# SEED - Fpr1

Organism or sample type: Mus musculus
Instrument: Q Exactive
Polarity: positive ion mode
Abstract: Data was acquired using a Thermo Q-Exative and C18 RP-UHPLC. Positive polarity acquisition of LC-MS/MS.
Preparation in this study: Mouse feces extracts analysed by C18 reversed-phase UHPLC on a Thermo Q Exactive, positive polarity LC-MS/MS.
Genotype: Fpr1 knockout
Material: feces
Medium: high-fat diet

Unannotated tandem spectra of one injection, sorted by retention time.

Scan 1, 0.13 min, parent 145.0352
84.9598:100 102.9702:22 120.9808:9 121.9662:17 122.0192:55

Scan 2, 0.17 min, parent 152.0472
58.0656:17 59.0734:28 70.9421:13 84.9598:8 97.0093:5 100.0243:7 111.9683:25 128.0195:14 129.9789:11 152.0473:100

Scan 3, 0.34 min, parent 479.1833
112.0507:13 137.0460:4 244.0783:45 258.0944:100

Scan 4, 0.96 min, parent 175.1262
69.0338:11 75.0265:100 97.0074:12 106.9919:23 125.0025:55 126.9553:5 151.9376:7 158.0027:14 175.1265:32

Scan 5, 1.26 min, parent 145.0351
84.9598:100 97.0076:6 102.9702:21 120.9808:10 121.9661:12 122.0192:79

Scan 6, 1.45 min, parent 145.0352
84.9598:100 97.0077:5 102.9702:22 120.9808:9 121.9662:12 122.0192:78

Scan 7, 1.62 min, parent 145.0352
84.9597:100 97.0076:6 102.9702:23 120.9807:8 121.9661:13 122.0192:83

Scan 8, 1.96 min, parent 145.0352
84.9598:99 97.0076:7 102.9702:22 120.9809:9 121.9662:18 122.0192:100

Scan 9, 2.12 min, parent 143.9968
56.9652:5 70.0128:6 79.0180:39 84.9598:100 88.0232:22 102.9702:22 120.0236:8 120.9808:9 121.9662:6 122.0192:25

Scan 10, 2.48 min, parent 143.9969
56.9653:9 70.0129:13 79.0181:83 84.9598:100 88.0232:39 102.9703:22 120.0236:10 120.9809:9 121.9662:10 122.0193:34

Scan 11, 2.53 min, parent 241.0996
127.0124:100 128.0157:13 165.0279:17 181.0592:63 182.0626:15 209.0542:61 210.0575:15 222.0859:63 223.0892:18 241.0999:29

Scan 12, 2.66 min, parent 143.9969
56.9653:10 70.0128:15 79.0180:100 84.9598:86 88.0232:50 102.9703:20 120.0236:10 120.9809:8 121.9662:12 122.0192:35

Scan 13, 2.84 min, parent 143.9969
56.9652:10 70.0128:16 79.0180:100 84.9598:69 88.0232:49 102.9702:16 120.0236:9 120.9808:6 121.9661:13 122.0192:31

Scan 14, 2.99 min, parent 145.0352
62.9294:5 81.0145:8 84.9598:49 90.0196:5 97.0076:7 102.9702:11 118.0651:11 121.9662:36 122.0192:100

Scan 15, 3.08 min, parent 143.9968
56.9652:11 70.0129:17 79.0180:100 84.9598:49 88.0232:55 102.9702:10 120.0236:6 121.9661:12 122.0192:23

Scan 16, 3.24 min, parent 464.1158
236.0593:10 254.0696:20 341.1166:20 359.1279:100 360.1307:11 377.1383:29 441.1003:5

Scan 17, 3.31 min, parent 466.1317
236.0592:20 254.0697:44 343.1326:31 361.1435:100 362.1470:11 379.1537:31 443.1160:5

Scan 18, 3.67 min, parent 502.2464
331.2055:13 349.2164:42 367.2268:56 368.2300:8 385.2371:98 386.2405:14 403.2479:100 404.2502:15

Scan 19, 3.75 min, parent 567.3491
86.0958:7 122.0704:7 140.0685:8 304.7035:6 549.3364:25 567.3472:100

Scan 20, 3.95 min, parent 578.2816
98.0600:26 108.0477:100 209.1324:11 319.2412:27 337.2525:63 338.2567:17 380.2953:72 398.3062:27 444.2928:59 462.3028:24

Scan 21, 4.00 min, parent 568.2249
393.2099:27 411.2208:100 412.2240:13 429.2311:36 447.2424:12 491.1795:7 509.1902:9 527.1989:39 528.2001:5 545.2092:30

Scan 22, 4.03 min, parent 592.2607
120.0653:5 122.0714:5 124.0426:23 299.1747:100 300.1785:37 317.2256:11 335.2365:27 343.1653:41 344.1711:43 476.2798:15

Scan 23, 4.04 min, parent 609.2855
180.1016:62 287.1384:33 299.1382:29 301.1534:27 303.1692:45 344.1728:25 359.1596:61 466.2332:100 484.2443:26 591.3183:39

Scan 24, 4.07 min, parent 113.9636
71.0293:100 72.9373:43 80.0345:20 90.9476:20 91.0011:9 96.0807:7 100.0241:4 108.9582:5 113.9637:7

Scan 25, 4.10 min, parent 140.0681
56.9652:80 74.0966:60 97.9913:4 114.0889:5 116.9650:7 116.9721:4 140.0681:100

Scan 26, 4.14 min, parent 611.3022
124.0428:44 180.1018:100 181.1053:22 303.1695:23 304.1718:16 319.2426:17 337.2523:35 460.2874:56 478.2996:27 496.3057:9

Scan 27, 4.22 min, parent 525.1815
134.0449:7 409.2060:15 427.2158:70 428.2179:9 445.2268:100 446.2294:11 463.2367:6 476.1997:9 476.6992:6 525.1829:30

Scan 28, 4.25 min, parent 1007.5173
353.2480:63 371.2581:100 424.3063:83 504.2610:8 539.1572:7

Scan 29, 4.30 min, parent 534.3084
142.9386:100 144.9339:5 355.2628:29 417.2374:48 418.2419:32 435.2486:7 436.2533:13 436.3410:13 454.3567:5 492.4047:17

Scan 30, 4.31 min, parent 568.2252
393.2099:35 411.2208:77 412.2238:10 429.2314:55 430.2348:7 447.2419:48 509.1879:15 527.1985:100 528.2024:14 545.2097:20

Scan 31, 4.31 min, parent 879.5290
213.1639:7 337.2527:5 355.2634:100 356.2666:15 373.2740:54 374.2772:8

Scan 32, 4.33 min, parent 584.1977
407.1672:23 408.1803:7 409.1828:100 410.1858:14 427.1933:50 428.1970:7 445.2044:14 507.1487:6 525.1602:23 543.1714:11

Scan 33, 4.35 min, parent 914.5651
293.2479:7 353.2484:7 355.2635:99 356.2668:20 371.2574:9 373.2743:100 374.2773:20 389.2681:7 391.2827:8 408.3102:8

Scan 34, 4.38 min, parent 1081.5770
236.7370:4 343.1659:54 344.1732:100 345.1771:7 468.2493:16 469.2594:7 484.6588:6 593.3344:62 594.3363:9 865.3640:5

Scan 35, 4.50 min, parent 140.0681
56.9653:60 74.0967:64 97.9914:4 112.0869:3 114.0890:6 116.9734:3 140.0683:100

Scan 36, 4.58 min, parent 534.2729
140.0684:44 411.2215:17 429.2308:47 447.2419:100 448.2429:14 465.2525:100 466.2581:13 483.2596:18 493.2480:22 511.2585:67

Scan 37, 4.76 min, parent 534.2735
429.2321:7 447.2412:24 465.2523:100 466.2552:9 483.2639:8 493.2469:7 511.2589:5

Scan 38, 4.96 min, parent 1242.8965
245.1534:4 337.2511:5 355.2635:100 356.2678:9 373.2741:70 374.2769:4 426.3221:26

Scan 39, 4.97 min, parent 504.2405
122.0582:23 407.1668:14 409.1826:91 410.1864:12 427.1937:59 440.3136:100 445.2028:36 463.2148:61 464.2167:14 481.2259:11

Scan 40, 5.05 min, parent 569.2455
97.0350:6 140.0680:11 335.8546:6 428.1436:6 453.2674:13 471.2777:100 489.2898:14 526.3387:6 554.4106:7 569.2426:8

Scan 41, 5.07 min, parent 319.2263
81.0702:28 93.0700:29 107.0492:48 109.1014:29 123.1170:37 151.1122:28 255.2101:61 273.2216:100 301.2154:69 319.2237:61

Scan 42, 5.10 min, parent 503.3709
81.0700:5 95.0856:5 215.1464:3 239.0860:3 263.2351:4 315.3490:4 485.3219:5 503.3762:100

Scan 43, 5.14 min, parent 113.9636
62.0241:5 71.0294:100 72.9374:21 80.0345:20 90.9477:10 91.0012:10 96.0808:5

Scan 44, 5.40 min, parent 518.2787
140.0684:24 395.2256:14 413.2364:73 431.2469:100 449.2577:99 450.2620:13 466.2536:13 467.2677:89 477.2554:21 495.2618:49

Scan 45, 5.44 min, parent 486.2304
285.0739:6 355.1719:5 427.1913:6 445.2040:100 446.2072:16 463.2153:19 464.2169:4

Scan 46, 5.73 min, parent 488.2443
409.1826:18 410.1973:5 411.1984:100 412.2017:15 427.1932:14 428.2106:5 429.2089:86 430.2119:11 447.2190:12 452.2250:5

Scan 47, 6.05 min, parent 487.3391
51.0673:3 56.9088:4 68.0789:4 80.9481:7 95.0856:6 129.9510:4 327.2305:5 401.1682:5 419.1789:34 487.3393:100

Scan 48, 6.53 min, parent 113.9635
71.0293:100 72.9373:13 80.0345:19 90.9477:5 91.0010:15 100.0243:4

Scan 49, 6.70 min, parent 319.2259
57.0704:35 81.0700:30 85.1013:100 105.0698:44 113.0960:74 131.0856:33 171.1167:46 173.0962:27 217.1586:51 319.2243:67

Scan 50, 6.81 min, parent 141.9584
56.9652:8 70.0128:17 79.0180:100 88.0232:51 113.9636:6

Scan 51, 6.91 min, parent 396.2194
333.1511:4 335.1664:26 336.1865:11 337.1821:100 338.1861:12 354.1960:4 355.1932:50 356.1963:7 378.2093:5

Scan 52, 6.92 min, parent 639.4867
321.2095:39 339.2208:100 340.2220:5 357.2314:80 358.2341:5 639.4891:14

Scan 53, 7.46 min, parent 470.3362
213.0885:4 321.2760:51 322.2786:5 470.3365:100

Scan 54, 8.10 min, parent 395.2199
116.9720:34 116.9844:36 158.9953:30 173.0107:58 174.9901:72 177.0048:52 189.0057:79 313.1658:46 331.1776:100 349.1874:55

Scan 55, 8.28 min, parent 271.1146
55.9430:5 57.0703:6 184.8889:34 271.1147:100

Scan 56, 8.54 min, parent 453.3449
58.9827:3 80.9479:15 90.9767:8 168.2022:3 184.8881:7 364.8775:4 453.3452:100

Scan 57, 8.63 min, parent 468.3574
80.9478:2 89.0598:2 90.9767:2 184.8889:7 186.0647:11 191.0260:1 219.0273:1 305.2798:10 448.3987:1 468.3574:100

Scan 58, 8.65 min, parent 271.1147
57.0703:6 58.0737:4 135.0029:7 184.8886:52 207.7865:4 230.1391:5 271.1151:100

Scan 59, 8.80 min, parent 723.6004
59.0497:35 59.0532:5 117.0905:8 126.1296:7 184.8897:8 389.3820:7 723.6008:100

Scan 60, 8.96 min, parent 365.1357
62.9823:5 80.9481:7 89.0599:6 90.9768:19 95.0857:5 129.9877:6 151.0967:5 184.8888:100 204.0756:5 365.1346:58
